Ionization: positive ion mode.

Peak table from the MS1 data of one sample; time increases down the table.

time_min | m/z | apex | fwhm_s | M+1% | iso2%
0.08 | 158.958 | 7.6e1 | 31 | - | -
0.14 | 113.964 | 4.9e1 | 4 | - | -
0.19 | 113.962 | 4.5e1 | 30 | - | -
0.26 | 135.939 | 1.1e1 | 3 | - | -
0.28 | 118.938 | 1.5e1 | 7 | - | -
0.28 | 107.951 | 1.3e1 | 5 | - | -
0.33 | 145.924 | 3.1e1 | 3 | - | -
0.36 | 113.959 | 4.5e1 | 6 | - | -
0.36 | 139.958 | 1.5e1 | 4 | - | -
0.40 | 241.881 | 1.2e1 | 4 | - | -
0.41 | 130.963 | 4.4e1 | 16 | - | -
0.41 | 143.954 | 1.9e1 | 9 | - | -
0.47 | 107.953 | 1.2e1 | 6 | - | -
0.47 | 135.946 | 1.6e1 | 3 | - | -
0.49 | 145.928 | 2.7e1 | 10 | - | -
0.60 | 118.943 | 1.9e1 | 5 | - | -
0.64 | 186.954 | 3.0e1 | 14 | - | -
0.65 | 143.958 | 2.6e1 | 5 | - | -
0.69 | 297.933 | 3.4e1 | 4 | - | -
0.69 | 146.164 | 3.3e1 | 3 | - | -
0.69 | 257.927 | 1.2e1 | 4 | - | -
0.70 | 526.897 | 6.2e1 | 4 | - | -
0.70 | 525.892 | 4.9e1 | 3 | - | -
0.70 | 498.896 | 4.9e1 | 3 | - | -
0.70 | 496.900 | 4.7e1 | 3 | - | -
0.70 | 327.888 | 4.6e1 | 2 | - | -
0.70 | 555.846 | 4.4e1 | 3 | - | -
0.70 | 645.840 | 4.0e1 | 3 | - | -
0.70 | 185.954 | 3.3e1 | 5 | - | -
0.70 | 583.870 | 3.3e1 | 3 | - | -
0.70 | 170.062 | 2.3e1 | 3 | - | -
0.70 | 110.306 | 2.1e1 | 3 | - | -
0.70 | 599.794 | 1.5e1 | 3 | - | -
0.71 | 270.942 | 7.2e1 | 4 | - | -
0.71 | 215.910 | 6.5e1 | 4 | - | -
0.71 | 296.934 | 5.7e1 | 2 | - | -
0.71 | 702.768 | 5.5e1 | 4 | - | -
0.71 | 700.787 | 4.8e1 | 4 | - | -
0.71 | 100.022 | 4.6e1 | 4 | - | -
0.71 | 450.895 | 4.3e1 | 4 | - | -
0.71 | 110.262 | 3.8e1 | 3 | - | -
0.71 | 499.884 | 3.5e1 | 2 | - | -
0.71 | 123.039 | 3.4e1 | 4 | - | -
0.71 | 243.012 | 3.4e1 | 4 | - | -
0.71 | 132.997 | 3.4e1 | 4 | - | -
0.71 | 265.926 | 3.3e1 | 3 | - | -
0.71 | 130.014 | 3.1e1 | 4 | - | -
0.71 | 481.838 | 3.1e1 | 4 | - | -
0.71 | 153.033 | 2.3e1 | 4 | - | -
0.72 | 444.817 | 7.0e1 | 4 | - | -
0.72 | 105.002 | 3.4e1 | 4 | - | -
0.72 | 115.986 | 3.3e1 | 3 | - | -
0.72 | 152.034 | 2.9e1 | 3 | - | -
0.72 | 156.013 | 1.8e1 | 3 | - | -
0.73 | 149.949 | 3.7e1 | 4 | - | -
0.73 | 116.983 | 2.8e1 | 4 | - | -
0.77 | 678.682 | 5.4e1 | 3 | - | -
0.77 | 1334.341 | 5.1e1 | 3 | - | -
0.77 | 762.646 | 4.9e1 | 3 | - | -
0.78 | 1216.384 | 6.6e1 | 3 | 68 | 81
0.78 | 1081.474 | 6.1e1 | 3 | - | -
0.78 | 1016.521 | 4.7e1 | 3 | - | -
0.78 | 1125.433 | 4.7e1 | 2 | - | -
0.78 | 1326.354 | 4.0e1 | 3 | - | -
0.78 | 512.770 | 3.5e1 | 3 | - | -
0.79 | 950.517 | 6.8e1 | 2 | - | -
0.79 | 720.588 | 6.3e1 | 3 | - | -
0.79 | 1190.402 | 3.5e1 | 2 | - | -
0.80 | 276.799 | 4.2e1 | 4 | - | -
0.80 | 795.604 | 2.8e1 | 3 | - | -
0.83 | 336.942 | 5.6e1 | 3 | - | -
0.84 | 434.902 | 3.0e1 | 3 | - | -
0.86 | 177.057 | 5.3e1 | 2 | - | -
0.87 | 118.082 | 7.0e1 | 3 | - | -
0.87 | 252.971 | 2.8e1 | 3 | - | -
0.88 | 202.947 | 2.6e1 | 4 | - | -
0.88 | 130.963 | 1.4e1 | 4 | - | -
0.90 | 249.028 | 4.8e1 | 4 | - | -
0.92 | 265.012 | 7.1e1 | 3 | - | -
0.92 | 111.042 | 6.7e1 | 2 | - | -
0.92 | 157.046 | 5.8e1 | 3 | - | -
0.92 | 149.063 | 2.3e1 | 4 | - | -
0.93 | 161.087 | 4.9e1 | 5 | - | -
0.93 | 120.063 | 2.3e1 | 5 | - | -
0.93 | 177.055 | 2.1e1 | 3 | - | -
0.94 | 109.026 | 7.1e1 | 3 | - | -
0.94 | 885.226 | 6.8e1 | 3 | - | -
0.94 | 432.171 | 4.9e1 | 3 | - | -
0.94 | 204.084 | 4.0e1 | 5 | - | -
0.94 | 1409.400 | 3.7e1 | 4 | - | -
0.94 | 157.011 | 2.8e1 | 5 | - | -
0.94 | 106.049 | 1.9e1 | 7 | - | -
0.95 | 489.178 | 6.7e1 | 4 | - | -
0.95 | 783.196 | 6.4e1 | 4 | - | -
0.95 | 360.148 | 4.9e1 | 5 | - | -
0.95 | 115.036 | 4.4e1 | 3 | - | -
0.95 | 686.227 | 4.2e1 | 3 | - | -
0.95 | 503.197 | 3.9e1 | 5 | - | -
0.95 | 561.206 | 2.5e1 | 3 | - | -
0.95 | 559.067 | 2.4e1 | 4 | - | -
0.95 | 112.048 | 2.4e1 | 3 | - | -
0.96 | 366.103 | 6.9e1 | 5 | - | -
0.96 | 364.057 | 5.5e1 | 3 | - | -
0.96 | 414.031 | 4.2e1 | 6 | - | -
0.96 | 525.644 | 3.9e1 | 4 | - | -
0.96 | 448.151 | 4.6e1 | 4 | - | -
0.97 | 837.112 | 4.9e1 | 4 | - | -
0.97 | 776.094 | 4.8e1 | 4 | - | -
0.97 | 134.041 | 4.6e1 | 4 | - | -
0.97 | 370.073 | 2.9e1 | 5 | - | -
0.97 | 577.100 | 2.8e1 | 5 | - | -
0.98 | 797.117 | 4.8e1 | 3 | - | -
0.98 | 836.112 | 4.7e1 | 5 | - | -
0.98 | 161.092 | 2.3e1 | 4 | - | -
0.99 | 859.104 | 6.2e1 | 4 | - | -
0.99 | 499.099 | 3.7e1 | 5 | - | -
0.99 | 805.154 | 3.6e1 | 5 | - | -
0.99 | 463.047 | 2.3e1 | 5 | - | -
0.99 | 860.093 | 1.6e1 | 4 | - | -
1.00 | 531.059 | 4.5e1 | 3 | - | -
1.00 | 874.058 | 2.8e1 | 5 | - | -
1.01 | 460.193 | 5.8e1 | 5 | - | -
1.01 | 277.965 | 5.3e1 | 2 | - | -
1.01 | 509.008 | 1.4e1 | 5 | - | -
1.01 | 495.001 | 3.4e1 | 7 | - | -
1.01 | 141.956 | 1.4e1 | 2 | - | -
1.02 | 495.010 | 3.5e1 | 5 | - | -
1.04 | 275.983 | 4.4e1 | 6 | - | -
1.04 | 129.014 | 1.6e1 | 9 | - | -
1.05 | 210.937 | 1.6e1 | 4 | - | -
1.06 | 189.033 | 2.9e1 | 9 | - | -
1.06 | 143.028 | 1.7e1 | 7 | - | -
1.06 | 101.020 | 1.1e1 | 9 | - | -
1.07 | 205.946 | 3.9e1 | 4 | - | -
1.08 | 486.020 | 1.5e1 | 3 | - | -
1.09 | 157.010 | 3.0e1 | 9 | - | -
1.10 | 265.011 | 2.4e1 | 3 | - | -
1.11 | 543.110 | 5.1e1 | 3 | - | -
1.11 | 322.965 | 3.8e1 | 6 | - | -
1.11 | 393.981 | 3.0e1 | 4 | - | -
1.11 | 115.036 | 2.4e1 | 10 | - | -
1.12 | 185.003 | 3.3e1 | 5 | - | -
1.12 | 115.040 | 2.1e1 | 6 | - | -
1.12 | 334.964 | 2.1e1 | 5 | - | -
1.12 | 177.957 | 1.1e1 | 5 | - | -
1.12 | 231.961 | 2.1e1 | 4 | - | -
1.13 | 139.036 | 3.4e1 | 4 | - | -
1.15 | 348.060 | 4.4e1 | 7 | - | -
1.17 | 102.050 | 1.2e1 | 6 | - | -
1.18 | 325.028 | 3.7e1 | 5 | - | -
1.19 | 130.961 | 1.5e1 | 5 | - | -
1.19 | 129.016 | 1.4e1 | 5 | - | -
1.19 | 260.964 | 1.2e1 | 4 | - | -
1.20 | 141.956 | 3.7e1 | 8 | - | -
1.20 | 158.956 | 2.8e1 | 5 | - | -
1.21 | 115.035 | 2.7e1 | 3 | - | -
1.22 | 514.108 | 3.0e1 | 2 | - | -
1.23 | 396.026 | 3.0e1 | 9 | - | -
1.23 | 128.947 | 2.3e1 | 9 | - | -
1.24 | 101.024 | 1.1e1 | 4 | - | -
1.25 | 189.036 | 2.5e1 | 7 | - | -
1.25 | 174.076 | 1.9e1 | 5 | - | -
1.26 | 145.963 | 1.3e1 | 8 | - | -
1.26 | 129.019 | 1.3e1 | 5 | - | -
1.27 | 275.985 | 4.1e1 | 6 | - | -
1.27 | 152.054 | 3.5e1 | 7 | - | -
1.27 | 145.041 | 1.3e1 | 4 | - | -
1.29 | 127.039 | 2.5e1 | 3 | - | -
1.29 | 169.985 | 1.7e1 | 4 | - | -
1.30 | 136.057 | 6.7e1 | 5 | - | -
1.30 | 115.035 | 3.1e1 | 6 | - | -
1.30 | 101.020 | 2.2e1 | 4 | - | -
1.31 | 136.061 | 5.7e1 | 3 | - | -
1.32 | 157.005 | 2.7e1 | 9 | - | -
1.32 | 259.954 | 1.7e1 | 8 | - | -
1.32 | 134.042 | 1.2e1 | 4 | - | -
1.33 | 124.035 | 2.5e1 | 5 | - | -
1.34 | 130.965 | 2.9e1 | 11 | - | -
1.34 | 222.053 | 2.1e1 | 5 | - | -
1.34 | 130.053 | 2.0e1 | 5 | - | -
1.35 | 169.007 | 7.4e1 | 4 | - | -
1.36 | 382.074 | 1.4e1 | 3 | - | -
1.37 | 185.002 | 6.9e1 | 5 | - | -
1.37 | 141.956 | 5.8e1 | 16 | - | -
1.37 | 148.056 | 2.0e1 | 4 | - | -
1.37 | 227.009 | 1.8e1 | 6 | - | -
1.40 | 397.017 | 1.1e1 | 7 | - | -
1.40 | 229.155 | 1.2e1 | 5 | - | -
1.41 | 128.948 | 2.3e1 | 10 | - | -
1.43 | 465.966 | 1.4e1 | 5 | - | -
1.45 | 348.060 | 4.8e1 | 10 | - | -
1.47 | 277.028 | 2.1e1 | 3 | - | -
1.48 | 141.015 | 7.1e1 | 3 | - | -
1.49 | 113.020 | 7.5e1 | 5 | - | -
1.49 | 673.159 | 5.7e1 | 3 | - | -
1.49 | 322.583 | 2.8e1 | 5 | - | -
1.50 | 187.103 | 3.1e1 | 5 | - | -
1.50 | 210.059 | 1.5e1 | 4 | - | -
1.51 | 215.011 | 5.4e1 | 3 | - | -
1.51 | 175.020 | 5.1e1 | 3 | - | -
